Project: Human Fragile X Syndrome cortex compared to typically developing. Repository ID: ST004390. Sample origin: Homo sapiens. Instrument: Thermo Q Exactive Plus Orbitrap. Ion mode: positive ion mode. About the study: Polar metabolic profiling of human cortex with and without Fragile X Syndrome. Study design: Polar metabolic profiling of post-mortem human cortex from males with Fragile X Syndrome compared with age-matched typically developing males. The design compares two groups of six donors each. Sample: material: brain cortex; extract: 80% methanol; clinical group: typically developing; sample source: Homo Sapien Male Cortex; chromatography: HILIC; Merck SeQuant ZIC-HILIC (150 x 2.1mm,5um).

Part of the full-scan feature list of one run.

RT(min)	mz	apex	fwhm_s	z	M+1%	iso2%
6.28	757.502	1.0e5	19	-	-	-
6.28	428.175	7.8e4	20	-	-	-
6.31	137.107	2.6e5	25	-	-	-
6.31	156.158	1.8e5	23	-	-	-
6.31	500.198	1.8e5	16	-	-	-
6.31	143.118	1.6e5	40	-	-	-
6.31	757.351	1.6e5	13	-	-	-
6.31	130.061	1.5e5	16	-	-	-
6.31	112.048	1.2e5	10	-	-	-
6.31	159.075	1.1e5	10	-	-	-
6.31	406.193	9.9e4	23	-	-	-
6.31	417.376	8.8e4	25	-	-	-
6.31	313.079	8.8e4	17	-	-	-
6.31	108.045	7.7e4	22	-	-	-
6.31	883.392	6.7e4	12	-	-	-
6.33	113.000	4.2e5	20	-	-	-
6.33	721.191	1.9e5	13	-	-	-
6.33	721.429	1.3e5	20	-	-	-
6.33	160.060	1.3e5	17	-	-	-
6.33	295.129	1.1e5	19	-	-	-
6.36	100.022	1.8e5	42	-	-	-
6.36	209.019	1.2e5	23	-	-	-
6.36	213.160	7.6e4	26	-	-	-
6.36	105.074	7.5e4	69	-	-	-
6.38	157.061	6.4e5	17	-	-	-
6.38	168.066	2.5e5	35	-	-	-
6.38	721.334	1.7e5	26	-	-	-
6.38	224.113	9.7e4	25	-	-	-
6.38	213.094	8.9e4	69	-	-	-
6.38	74.024	7.4e4	7	-	-	-
6.40	227.114	6.8e5	40	-	-	-
6.40	261.144	2.0e5	26	-	-	-
6.40	658.784	1.3e5	27	-	-	-
6.40	882.890	8.7e4	20	-	-	-
6.43	721.287	2.0e5	22	-	-	-
6.43	756.494	1.2e5	13	-	-	-
6.43	223.119	9.7e4	13	-	-	-
6.45	314.171	1.9e5	35	-	-	-
6.45	191.103	1.9e5	30	-	-	-
6.45	288.203	1.8e5	26	-	-	-
6.45	182.048	1.4e5	20	-	-	-
6.45	196.044	1.4e5	25	-	-	-
6.45	212.106	1.0e5	10	-	-	-
6.45	245.077	9.5e4	16	-	-	-
6.45	478.196	8.2e4	14	-	-	-
6.45	193.134	7.9e4	27	-	-	-
6.45	172.097	5.8e4	14	-	-	-
6.48	373.160	7.0e5	20	1	18	-
6.48	148.097	4.5e5	25	-	-	-
6.48	345.129	3.9e5	22	-	-	-
6.48	216.030	3.8e5	20	-	-	-
6.48	178.107	1.6e5	22	-	-	-
6.48	195.051	1.6e5	36	-	-	-
6.48	690.887	1.2e5	16	-	-	-
6.48	631.419	1.0e5	13	-	-	-
6.48	638.549	9.5e4	7	-	-	-
6.48	193.095	9.4e4	17	-	-	-
6.50	757.250	2.5e5	27	-	-	-
6.50	218.121	1.6e5	32	-	-	-
6.50	722.382	9.4e4	7	-	-	-
6.50	268.104	8.1e4	39	-	-	-
6.53	445.181	4.3e5	14	1	24	-
6.53	126.055	4.0e5	38	-	-	-
6.53	96.045	1.9e5	45	-	-	-
6.53	690.843	1.8e5	9	-	-	-
6.53	366.058	1.5e5	13	-	-	-
6.53	216.123	1.2e5	39	-	-	-
6.53	638.798	1.1e5	20	-	-	-
6.53	283.032	9.1e4	9	-	-	-
6.53	97.992	8.3e4	12	-	-	-
6.55	84.081	3.9e5	33	-	-	-
6.55	260.053	3.1e5	23	-	-	-
6.55	328.102	3.0e5	19	-	-	-
6.55	688.547	3.0e5	14	-	-	-
6.55	722.200	2.6e5	9	-	-	-
6.55	350.084	2.4e5	16	-	-	-
6.55	260.197	2.2e5	19	-	-	-
6.55	311.179	2.2e5	39	-	-	-
6.55	109.076	1.6e5	36	-	-	-
6.55	110.060	1.2e5	39	-	-	-
6.55	606.163	1.1e5	13	-	-	-
6.55	171.090	1.0e5	13	-	-	-
6.55	91.030	8.2e4	13	-	-	-
6.57	658.699	3.7e5	6	-	-	-
6.57	757.301	3.1e5	10	-	-	-
6.57	162.050	3.0e5	17	-	-	-
6.57	757.349	2.5e5	12	-	-	-
6.57	72.083	2.4e5	16	-	-	-
6.57	302.207	1.8e5	36	-	-	-
6.57	841.334	1.6e5	10	-	-	-
6.57	214.099	1.5e5	59	-	-	-
6.57	72.086	8.8e4	9	-	-	-
6.57	836.071	8.5e4	12	-	-	-
6.60	175.023	6.8e5	19	-	-	-
6.60	658.654	3.2e5	12	-	-	-
6.60	797.002	2.3e5	12	-	-	-
6.60	72.084	2.2e5	7	-	-	-
6.60	688.365	1.7e5	14	-	-	-
6.60	174.039	1.6e5	27	-	-	-
6.60	73.078	1.4e5	16	-	-	-
6.60	841.164	1.2e5	17	-	-	-
6.60	308.091	1.2e5	71	-	-	-
6.60	227.139	1.0e5	22	-	-	-
6.60	356.217	9.1e4	17	-	-	-
6.60	222.108	7.9e4	10	-	-	-
6.62	257.124	4.3e5	29	-	-	-
6.62	270.145	4.3e5	26	-	-	-
6.62	257.074	2.7e5	17	-	-	-
6.62	119.083	2.2e5	17	-	-	-
6.62	796.892	1.4e5	13	-	-	-
6.62	794.219	1.4e5	13	-	-	-
6.62	238.074	1.2e5	22	-	-	-
6.62	236.073	1.1e5	16	-	-	-
6.62	164.074	1.1e5	10	-	-	-
6.62	786.162	9.7e4	22	-	-	-
6.65	479.089	3.1e5	12	-	-	-
6.65	327.056	2.6e5	14	-	-	-
6.65	272.125	1.8e5	20	-	-	-
6.65	235.080	1.8e5	36	-	-	-
6.65	658.784	1.8e5	36	-	-	-
6.65	851.394	1.5e5	20	-	-	-
6.65	212.978	1.2e5	14	-	-	-
6.65	234.097	1.2e5	24	-	-	-
6.65	488.394	1.2e5	16	-	-	-
6.65	212.084	1.1e5	43	-	-	-
6.65	273.048	1.1e5	13	-	-	-
6.65	341.095	8.0e4	11	-	-	-
6.67	319.113	7.3e5	30	-	-	-
6.67	116.066	5.8e5	6	-	-	-
6.67	166.072	3.8e5	22	-	-	-
6.67	197.005	2.8e5	19	-	-	-
6.67	756.398	2.2e5	13	-	-	-
6.67	147.047	2.1e5	16	-	-	-
6.67	116.056	1.9e5	23	-	-	-
6.67	254.653	1.5e5	23	-	-	-
6.67	443.165	1.4e5	12	-	-	-
6.67	144.102	1.2e5	46	-	-	-
6.67	118.100	1.1e5	10	-	-	-
6.67	271.143	9.1e4	24	-	-	-
6.67	281.113	7.2e4	17	-	-	-
6.69	214.091	7.6e5	128	-	-	-
6.69	688.456	3.9e5	10	-	-	-
6.69	155.010	2.6e5	16	-	-	-
6.69	116.082	2.5e5	23	-	-	-
6.69	721.286	1.7e5	6	-	-	-
6.69	856.623	1.5e5	10	-	-	-
6.72	215.154	7.3e5	11	1	14	-
6.72	279.093	3.7e5	9	-	-	-
6.72	246.108	2.6e5	19	-	-	-
6.72	100.076	1.4e5	69	-	-	-
6.72	219.080	9.8e4	10	-	-	-
6.72	289.139	7.5e4	14	-	-	-
6.74	116.066	8.1e5	17	-	-	-
6.74	590.175	1.9e5	16	-	-	-
6.76	261.101	4.2e5	19	-	-	-
6.76	340.198	2.4e5	20	-	-	-
6.76	153.054	1.9e5	20	-	-	-
6.76	212.212	1.5e5	108	-	-	-
6.76	285.155	1.5e5	16	-	-	-
6.76	126.092	1.2e5	36	-	-	-
6.79	90.092	5.3e5	20	-	-	-
6.79	146.092	4.5e5	17	-	-	-
6.79	688.410	4.3e5	9	-	-	-
6.79	215.139	3.4e5	26	-	-	-
6.79	247.129	3.3e5	29	-	-	-
6.79	198.099	2.7e5	16	-	-	-
6.79	198.097	2.2e5	13	-	-	-
6.79	135.030	1.8e5	23	-	-	-
6.79	245.149	1.0e5	40	-	-	-
6.81	139.015	4.9e5	17	-	-	-
6.81	116.079	4.4e5	14	-	-	-
6.81	116.085	3.0e5	7	-	-	-
6.81	721.333	2.5e5	9	-	-	-
6.81	198.081	2.2e5	10	-	-	-
6.81	116.092	1.2e5	20	-	-	-
6.81	157.097	1.1e5	11	-	-	-
6.81	116.107	1.1e5	14	-	-	-
6.81	116.088	1.1e5	13	-	-	-
6.81	116.051	1.0e5	13	-	-	-
6.81	328.063	8.3e4	10	-	-	-
6.84	589.172	6.7e5	19	-	-	-
6.84	220.071	4.0e5	17	-	-	-
6.84	721.144	2.8e5	20	-	-	-
6.84	211.105	2.0e5	14	-	-	-
6.84	188.092	2.0e5	27	-	-	-
6.84	160.035	1.7e5	16	-	-	-
6.84	98.060	1.4e5	29	-	-	-
6.84	605.144	1.3e5	13	-	-	-
6.84	215.223	9.2e4	14	-	-	-
6.86	688.455	4.6e5	4	-	-	-
6.86	631.168	4.4e5	7	-	-	-
6.86	158.092	2.4e5	19	-	-	-
6.86	327.158	2.2e5	27	-	-	-
6.86	236.045	2.0e5	16	-	-	-
6.86	71.063	1.5e5	11	-	-	-
6.86	143.154	1.2e5	30	-	-	-
6.86	199.086	1.1e5	22	-	-	-
6.86	131.118	8.6e4	23	-	-	-
6.86	128.071	7.1e4	13	-	-	-
6.88	172.133	3.7e5	19	-	-	-
